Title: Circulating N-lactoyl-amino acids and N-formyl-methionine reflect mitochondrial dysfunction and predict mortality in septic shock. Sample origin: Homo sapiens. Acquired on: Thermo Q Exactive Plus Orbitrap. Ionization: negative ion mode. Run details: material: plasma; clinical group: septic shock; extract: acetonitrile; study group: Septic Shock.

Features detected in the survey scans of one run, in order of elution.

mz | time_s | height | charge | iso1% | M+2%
117.017 | 377 | 2.6e5 | - | - | -
99.009 | 377 | 2.4e5 | - | - | -
663.046 | 377 | 2.3e5 | - | - | -
159.030 | 377 | 2.2e5 | - | - | -
72.993 | 377 | 1.9e5 | - | - | -
93.046 | 377 | 1.7e5 | - | - | -
359.120 | 377 | 1.7e5 | - | - | -
176.044 | 377 | 1.5e5 | - | - | -
136.052 | 377 | 1.5e5 | - | - | -
434.949 | 377 | 1.3e5 | - | - | -
227.005 | 377 | 1.3e5 | - | - | -
385.073 | 377 | 1.1e5 | - | - | -
163.050 | 377 | 1.0e5 | - | - | -
98.974 | 377 | 7.4e4 | - | - | -
100.986 | 379 | 5.8e5 | - | - | -
581.044 | 379 | 5.3e5 | 1 | 36 | -
80.012 | 379 | 1.3e5 | - | - | -
539.033 | 379 | 1.3e5 | - | - | -
191.056 | 379 | 1.1e5 | - | - | -
177.040 | 379 | 1.1e5 | - | - | -
433.011 | 379 | 9.5e4 | - | - | -
357.029 | 379 | 9.4e4 | - | - | -
515.015 | 379 | 7.6e4 | - | - | -
375.027 | 380 | 1.1e6 | 1 | 22 | 12
627.113 | 380 | 6.7e5 | 1 | 38 | 30
649.095 | 380 | 5.7e5 | 1 | 46 | 35
671.077 | 380 | 3.5e5 | 1 | 46 | 37
515.098 | 380 | 2.8e5 | - | - | -
693.058 | 380 | 2.8e5 | 1 | 38 | -
146.046 | 380 | 2.0e5 | - | - | -
655.169 | 380 | 1.6e5 | - | - | -
395.056 | 380 | 1.6e5 | - | - | -
677.151 | 380 | 1.5e5 | - | - | -
457.031 | 380 | 1.2e5 | - | - | -
431.023 | 380 | 1.2e5 | - | - | -
78.265 | 380 | 1.1e5 | - | - | -
163.025 | 380 | 8.8e4 | - | - | -
391.001 | 380 | 6.8e4 | - | - | -
569.220 | 380 | 6.1e4 | - | - | -
283.029 | 380 | 6.0e4 | - | - | -
157.994 | 380 | 5.8e4 | - | - | -
147.030 | 381 | 1.2e6 | 1 | 4 | -
173.009 | 381 | 9.7e5 | 1 | 7 | -
115.004 | 381 | 4.9e5 | - | - | -
166.015 | 381 | 4.7e5 | - | - | -
122.025 | 381 | 3.5e5 | - | - | -
261.073 | 381 | 2.9e5 | - | - | -
351.009 | 381 | 2.5e5 | - | - | -
135.027 | 381 | 2.0e5 | - | - | -
268.086 | 381 | 1.9e5 | - | - | -
201.026 | 381 | 1.8e5 | - | - | -
247.094 | 381 | 1.7e5 | - | - | -
219.051 | 381 | 9.7e4 | - | - | -
293.176 | 381 | 8.4e4 | - | - | -
152.046 | 381 | 6.3e4 | - | - | -
196.983 | 381 | 6.0e4 | - | - | -
166.984 | 382 | 1.9e5 | - | - | -
499.148 | 382 | 1.2e5 | - | - | -
175.061 | 382 | 8.0e4 | - | - | -
117.056 | 382 | 7.0e4 | - | - | -
165.019 | 382 | 6.3e4 | - | - | -
185.057 | 382 | 6.0e4 | - | - | -
204.099 | 382 | 5.7e4 | - | - | -
396.115 | 383 | 3.7e5 | - | - | -
529.158 | 385 | 8.7e5 | 1 | 23 | 6
112.937 | 385 | 5.5e5 | - | - | -
528.162 | 385 | 2.0e5 | - | - | -
203.068 | 385 | 1.4e5 | - | - | -
506.158 | 385 | 7.8e4 | - | - | -
96.970 | 385 | 7.3e4 | - | - | -
215.068 | 386 | 6.8e5 | 1 | 10 | -
255.048 | 386 | 1.6e5 | - | - | -
93.010 | 386 | 1.5e5 | - | - | -
277.042 | 386 | 9.2e4 | - | - | -
178.072 | 386 | 6.0e4 | - | - | -
532.983 | 386 | 5.5e4 | - | - | -
233.078 | 387 | 8.0e5 | 1 | 10 | -
353.149 | 387 | 5.7e5 | - | - | -
416.145 | 387 | 2.5e5 | - | - | -
171.041 | 387 | 2.4e5 | - | - | -
255.060 | 387 | 2.2e5 | - | - | -
229.094 | 387 | 2.1e5 | - | - | -
508.219 | 387 | 1.4e5 | - | - | -
123.048 | 387 | 8.7e4 | - | - | -
335.139 | 387 | 8.4e4 | - | - | -
149.055 | 387 | 8.3e4 | - | - | -
182.989 | 387 | 7.9e4 | - | - | -
325.114 | 387 | 7.7e4 | - | - | -
187.109 | 387 | 7.5e4 | - | - | -
435.152 | 387 | 7.5e4 | - | - | -
211.034 | 387 | 6.4e4 | - | - | -
415.142 | 387 | 5.6e4 | - | - | -
185.076 | 388 | 4.8e5 | - | - | -
90.019 | 388 | 9.3e4 | - | - | -
352.146 | 388 | 7.5e4 | - | - | -
96.960 | 390 | 6.3e5 | - | - | -
389.126 | 390 | 3.1e5 | - | - | -
457.157 | 390 | 2.8e5 | 1 | 17 | -
344.006 | 390 | 2.7e5 | - | - | -
285.990 | 390 | 1.2e5 | - | - | -
391.123 | 390 | 9.6e4 | - | - | -
126.905 | 390 | 6.9e4 | - | - | -
499.219 | 390 | 6.4e4 | - | - | -
274.105 | 391 | 9.6e5 | 1 | 10 | -
437.107 | 391 | 1.3e5 | - | - | -
296.086 | 391 | 1.3e5 | - | - | -
318.020 | 391 | 5.8e4 | - | - | -
296.038 | 392 | 7.2e5 | 1 | 8 | 8
464.126 | 392 | 2.2e5 | - | - | -
311.099 | 392 | 1.8e5 | - | - | -
556.200 | 392 | 7.3e4 | - | - | -
118.942 | 393 | 8.3e5 | - | - | -
200.945 | 393 | 6.1e5 | - | - | -
98.956 | 393 | 4.1e5 | - | - | -
227.104 | 393 | 3.2e5 | 1 | 11 | -
282.948 | 393 | 2.0e5 | - | - | -
216.910 | 393 | 1.7e5 | - | - | -
178.963 | 393 | 1.5e5 | - | - | -
632.205 | 393 | 1.4e5 | 1 | 27 | -
238.892 | 393 | 1.3e5 | - | - | -
260.873 | 393 | 1.3e5 | - | - | -
240.938 | 393 | 1.3e5 | - | - | -
321.130 | 393 | 8.9e4 | - | - | -
98.965 | 393 | 8.4e4 | - | - | -
364.951 | 393 | 6.3e4 | - | - | -
298.922 | 393 | 5.6e4 | - | - | -
97.960 | 393 | 5.5e4 | - | - | -
216.919 | 393 | 5.5e4 | - | - | -
236.078 | 393 | 5.5e4 | - | - | -
116.929 | 394 | 4.5e5 | - | - | -
322.941 | 394 | 9.2e4 | - | - | -
167.021 | 394 | 8.3e4 | - | - | -
154.947 | 394 | 7.7e4 | - | - | -
225.099 | 394 | 6.7e4 | - | - | -
165.040 | 396 | 8.6e5 | - | - | -
172.958 | 396 | 5.0e5 | - | - | -
194.906 | 396 | 2.5e5 | - | - | -
147.041 | 396 | 2.2e5 | - | - | -
196.994 | 396 | 7.5e4 | - | - | -
114.980 | 396 | 6.8e4 | - | - | -
117.929 | 396 | 5.5e4 | - | - | -
129.019 | 398 | 1.2e6 | - | - | -
88.988 | 398 | 9.0e5 | - | - | -
85.030 | 398 | 5.8e5 | - | - | -
289.069 | 398 | 2.5e5 | - | - | -
149.009 | 398 | 1.7e5 | - | - | -
175.025 | 398 | 1.0e5 | - | - | -
190.036 | 399 | 2.6e5 | - | - | -
353.073 | 399 | 2.1e5 | - | - | -
112.937 | 399 | 1.6e5 | - | - | -
88.040 | 401 | 1.1e6 | - | - | -
233.078 | 401 | 7.9e5 | - | - | -
935.195 | 401 | 3.4e5 | - | - | -
132.030 | 401 | 3.3e5 | - | - | -
291.920 | 401 | 3.2e5 | - | - | -
174.041 | 401 | 2.6e5 | - | - | -
636.085 | 401 | 1.4e5 | - | - | -
187.072 | 402 | 1.1e6 | - | - | -
143.083 | 402 | 9.7e5 | - | - | -
159.114 | 402 | 9.3e5 | - | - | -
215.068 | 402 | 8.1e5 | - | - | -
114.056 | 402 | 6.7e5 | - | - | -
203.104 | 402 | 6.0e5 | - | - | -
157.098 | 402 | 4.8e5 | - | - | -
86.025 | 402 | 3.8e5 | - | - | -
87.032 | 402 | 2.8e5 | - | - | -
201.088 | 402 | 2.7e5 | - | - | -
101.048 | 402 | 2.6e5 | - | - | -
203.068 | 402 | 2.6e5 | - | - | -
255.233 | 402 | 2.4e5 | - | - | -
73.023 | 402 | 2.0e5 | - | - | -
311.019 | 402 | 1.7e5 | - | - | -
90.019 | 402 | 1.5e5 | - | - | -
102.020 | 402 | 1.5e5 | - | - | -
157.062 | 402 | 1.5e5 | - | - | -
272.072 | 402 | 1.5e5 | - | - | -
171.077 | 402 | 1.2e5 | - | - | -
185.093 | 402 | 1.1e5 | - | - | -
129.067 | 402 | 8.9e4 | - | - | -
94.030 | 402 | 8.5e4 | - | - | -
643.103 | 403 | 8.6e5 | 1 | 22 | -
165.010 | 403 | 8.3e5 | 2 | 17 | -
292.101 | 403 | 3.7e5 | - | - | -
77.298 | 403 | 3.5e5 | - | - | -
82.259 | 403 | 3.1e5 | - | - | -
369.060 | 403 | 3.0e5 | - | - | -
168.006 | 403 | 2.9e5 | - | - | -
681.049 | 403 | 2.9e5 | - | - | -
244.001 | 403 | 2.9e5 | - | - | -
625.114 | 403 | 2.9e5 | - | - | -
169.977 | 403 | 2.8e5 | - | - | -
123.545 | 403 | 2.3e5 | - | - | -
74.025 | 403 | 2.2e5 | - | - | -
973.140 | 403 | 1.9e5 | - | - | -
86.023 | 403 | 1.5e5 | - | - | -
157.123 | 403 | 1.4e5 | - | - | -
160.025 | 403 | 1.3e5 | - | - | -
115.076 | 403 | 1.2e5 | - | - | -
721.068 | 404 | 6.4e5 | 1 | 36 | -
494.550 | 404 | 5.7e5 | - | - | -
366.986 | 404 | 3.3e5 | - | - | -
114.056 | 404 | 3.1e5 | - | - | -
989.104 | 404 | 2.7e5 | - | - | -
284.033 | 404 | 2.7e5 | - | - | -
340.021 | 404 | 2.7e5 | - | - | -
347.004 | 404 | 2.6e5 | - | - | -
337.021 | 404 | 2.6e5 | - | - | -
215.010 | 404 | 1.9e5 | - | - | -
116.035 | 404 | 1.5e5 | - | - | -
111.009 | 405 | 1.0e6 | - | - | -
129.092 | 405 | 8.4e4 | - | - | -
101.061 | 406 | 9.2e5 | - | - | -
103.040 | 406 | 6.3e5 | 1 | 6 | -
91.030 | 406 | 2.3e5 | - | - | -
112.937 | 406 | 8.9e4 | - | - | -
205.035 | 407 | 1.1e6 | - | - | -
165.040 | 407 | 7.3e5 | 1 | 5 | -
209.030 | 407 | 6.8e5 | - | - | -
313.004 | 407 | 7.1e4 | - | - | -
188.057 | 407 | 6.6e4 | - | - | -
189.004 | 407 | 6.4e4 | - | - | -
307.078 | 409 | 2.4e5 | - | - | -
237.007 | 409 | 1.5e5 | - | - | -
146.025 | 409 | 1.0e5 | - | - | -
217.016 | 409 | 8.7e4 | - | - | -
99.009 | 409 | 8.6e4 | - | - | -
401.130 | 409 | 8.5e4 | - | - | -
957.176 | 409 | 6.9e4 | - | - | -
127.001 | 409 | 6.3e4 | - | - | -
294.994 | 410 | 6.5e5 | - | - | -
85.030 | 410 | 4.9e5 | - | - | -
293.998 | 410 | 2.2e5 | - | - | -
627.138 | 410 | 1.7e5 | 1 | 17 | -
396.158 | 410 | 1.3e5 | - | - | -
665.085 | 410 | 1.3e5 | - | - | -
703.036 | 410 | 6.3e4 | - | - | -
199.170 | 410 | 5.9e4 | - | - | -
87.009 | 411 | 7.2e5 | - | - | -
103.040 | 411 | 6.3e5 | 1 | 6 | 9
305.063 | 411 | 1.4e5 | - | - | -
337.041 | 411 | 7.7e4 | - | - | -
126.905 | 411 | 6.2e4 | - | - | -
219.015 | 411 | 5.7e4 | - | - | -
138.020 | 411 | 5.4e4 | - | - | -
129.019 | 412 | 7.8e5 | 1 | 7 | -
335.048 | 412 | 5.9e5 | - | - | -
449.153 | 412 | 3.3e5 | - | - | -
146.046 | 412 | 1.1e5 | - | - | -
154.999 | 412 | 9.8e4 | - | - | -
649.121 | 412 | 9.6e4 | - | - | -
143.108 | 412 | 9.5e4 | - | - | -
687.068 | 412 | 8.8e4 | - | - | -
114.980 | 412 | 7.6e4 | - | - | -
236.024 | 412 | 5.5e4 | - | - | -
433.015 | 413 | 2.0e5 | 1 | 11 | -
261.073 | 413 | 7.6e4 | - | - | -
213.002 | 413 | 6.9e4 | - | - | -
147.030 | 415 | 1.2e6 | 1 | 6 | -
351.022 | 415 | 1.4e5 | - | - | -
190.935 | 416 | 1.3e5 | - | - | -
191.050 | 416 | 6.6e4 | - | - | -
357.030 | 417 | 3.1e5 | 1 | 14 | -
112.040 | 417 | 1.3e5 | - | - | -
247.058 | 417 | 6.4e4 | - | - | -
136.033 | 418 | 1.2e6 | - | - | -
99.007 | 418 | 9.1e5 | - | - | -
101.025 | 418 | 5.2e5 | - | - | -
342.000 | 418 | 3.4e5 | - | - | -
373.003 | 418 | 1.4e5 | - | - | -
439.033 | 418 | 1.0e5 | 1 | 17 | -
455.007 | 418 | 8.5e4 | - | - | -
336.051 | 418 | 5.6e4 | - | - | -
293.135 | 418 | 5.6e4 | - | - | -
115.004 | 419 | 1.9e5 | - | - | -
122.025 | 419 | 1.7e5 | - | - | -
134.018 | 419 | 9.1e4 | - | - | -
143.021 | 419 | 7.0e4 | - | - | -
165.019 | 419 | 6.2e4 | - | - | -
296.038 | 421 | 2.0e5 | 1 | 8 | 9
85.005 | 422 | 3.7e5 | - | - | -
307.151 | 423 | 2.0e5 | 1 | 19 | -
313.172 | 423 | 1.2e5 | - | - | -
120.012 | 424 | 1.1e5 | - | - | -
260.999 | 424 | 8.8e4 | - | - | -
320.062 | 426 | 5.7e4 | - | - | -
503.162 | 427 | 2.8e5 | 1 | 25 | -
135.030 | 430 | 8.0e5 | - | - | -
100.986 | 431 | 2.4e5 | - | - | -
149.046 | 431 | 2.0e5 | - | - | -
221.060 | 431 | 8.0e4 | - | - | -
195.051 | 432 | 6.7e5 | 1 | 8 | -
103.004 | 432 | 6.4e4 | - | - | -
404.105 | 433 | 6.5e4 | - | - | -
203.104 | 433 | 6.4e4 | - | - | -
147.041 | 433 | 6.1e4 | - | - | -
154.062 | 435 | 7.8e5 | - | - | -
113.025 | 435 | 1.7e5 | - | - | -
220.945 | 435 | 1.1e5 | - | - | -
191.056 | 435 | 8.1e4 | - | - | -
344.959 | 436 | 7.1e4 | - | - | -
172.958 | 437 | 1.1e6 | - | - | -
230.013 | 437 | 1.9e5 | - | - | -
142.996 | 439 | 6.7e4 | - | - | -
163.025 | 439 | 5.4e4 | - | - | -
262.955 | 440 | 1.4e5 | - | - | -
246.981 | 441 | 2.5e5 | - | - | -
215.033 | 441 | 6.5e4 | - | - | -
196.984 | 444 | 5.5e4 | - | - | -
181.010 | 447 | 5.3e5 | 1 | 5 | -
193.035 | 447 | 2.0e5 | - | - | -
286.974 | 447 | 8.5e4 | - | - | -
302.948 | 447 | 6.2e4 | - | - | -
204.971 | 448 | 1.4e5 | - | - | -
274.141 | 448 | 1.2e5 | 1 | 14 | -
261.146 | 448 | 7.5e4 | - | - | -
283.139 | 453 | 7.3e4 | - | - | -
82.954 | 453 | 5.5e4 | - | - | -
201.136 | 454 | 6.0e5 | 1 | 9 | -
223.118 | 454 | 6.9e4 | - | - | -
665.215 | 457 | 7.2e4 | 1 | 34 | -
263.013 | 463 | 1.4e5 | - | - | -
305.023 | 463 | 1.1e5 | - | - | -
345.016 | 467 | 8.5e4 | - | - | -
116.973 | 467 | 6.4e4 | - | - | -
295.005 | 469 | 5.4e4 | - | - | -
328.985 | 470 | 1.1e5 | - | - | -
364.961 | 473 | 6.7e4 | - | - | -
298.932 | 473 | 6.3e4 | - | - | -
282.958 | 475 | 1.3e5 | - | - | -
182.032 | 476 | 2.5e5 | - | - | -
187.120 | 479 | 5.5e4 | - | - | -
131.083 | 480 | 6.6e5 | - | - | -
213.086 | 483 | 8.0e4 | - | - | -
305.048 | 483 | 5.4e4 | - | - | -
255.108 | 484 | 5.7e5 | 1 | 9 | -
195.086 | 484 | 1.7e5 | - | - | -
277.090 | 484 | 1.3e5 | - | - | -
337.111 | 484 | 1.1e5 | - | - | -
293.064 | 485 | 1.2e5 | - | - | -
369.198 | 485 | 1.1e5 | - | - | -
375.067 | 485 | 5.8e4 | - | - | -
271.082 | 487 | 9.5e4 | - | - | -
131.046 | 487 | 7.9e4 | - | - | -
119.035 | 488 | 3.4e5 | - | - | -
114.020 | 489 | 1.3e5 | - | - | -
331.182 | 489 | 8.8e4 | - | - | -
107.046 | 489 | 7.9e4 | - | - | -
154.062 | 490 | 8.5e5 | 1 | 8 | 2
227.102 | 490 | 4.0e5 | - | - | -
159.114 | 490 | 3.6e5 | 1 | 8 | -
155.046 | 490 | 2.1e5 | - | - | -
265.057 | 490 | 1.9e5 | - | - | -
341.192 | 490 | 1.8e5 | 1 | 13 | -
293.176 | 490 | 1.8e5 | - | - | -
325.162 | 490 | 1.7e5 | - | - | -
230.076 | 490 | 1.4e5 | - | - | -
118.051 | 490 | 7.7e4 | - | - | -
331.100 | 490 | 7.6e4 | - | - | -
243.075 | 490 | 6.4e4 | - | - | -
203.057 | 490 | 6.1e4 | - | - | -
319.064 | 492 | 1.0e6 | 1 | 9 | 6
313.186 | 492 | 3.1e5 | 1 | 13 | -
185.091 | 492 | 3.1e5 | 1 | 8 | -
313.090 | 492 | 1.3e5 | - | - | -
167.021 | 492 | 1.0e5 | - | - | -
229.081 | 492 | 7.6e4 | - | - | -
309.105 | 492 | 7.5e4 | - | - | -
145.092 | 493 | 1.9e5 | - | - | -
247.166 | 493 | 8.7e4 | - | - | -
267.094 | 494 | 1.4e5 | - | - | -
146.966 | 494 | 1.3e5 | - | - | -
347.060 | 495 | 6.2e4 | - | - | -
191.017 | 500 | 1.2e5 | - | - | -
173.130 | 513 | 6.8e4 | - | - | -
191.011 | 516 | 5.5e4 | - | - | -
155.002 | 519 | 8.9e5 | - | - | -
155.002 | 531 | 8.6e5 | - | - | -
116.929 | 534 | 7.8e5 | - | - | -
343.973 | 539 | 6.7e4 | - | - | -
143.916 | 540 | 9.9e4 | - | - | -
192.023 | 541 | 1.0e6 | - | - | -
342.000 | 541 | 6.0e5 | - | - | -
191.011 | 541 | 1.0e5 | - | - | -
191.029 | 541 | 9.8e4 | - | - | -
112.012 | 541 | 6.0e4 | - | - | -
425.998 | 543 | 1.7e5 | - | - | -
191.012 | 543 | 9.8e4 | - | - | -
111.009 | 547 | 1.1e6 | - | - | -
155.002 | 547 | 9.0e5 | - | - | -
193.024 | 547 | 2.2e5 | 1 | 9 | -
508.001 | 547 | 7.5e4 | - | - | -
463.954 | 548 | 9.3e4 | - | - | -
461.965 | 548 | 6.0e4 | 1 | 20 | -
190.036 | 549 | 1.4e5 | - | - | -
190.931 | 549 | 5.9e4 | - | - | -
465.991 | 549 | 5.6e4 | - | - | -
343.004 | 550 | 6.4e4 | - | - | -
294.994 | 556 | 1.2e5 | - | - | -
191.011 | 556 | 1.2e5 | - | - | -
191.027 | 556 | 7.7e4 | - | - | -
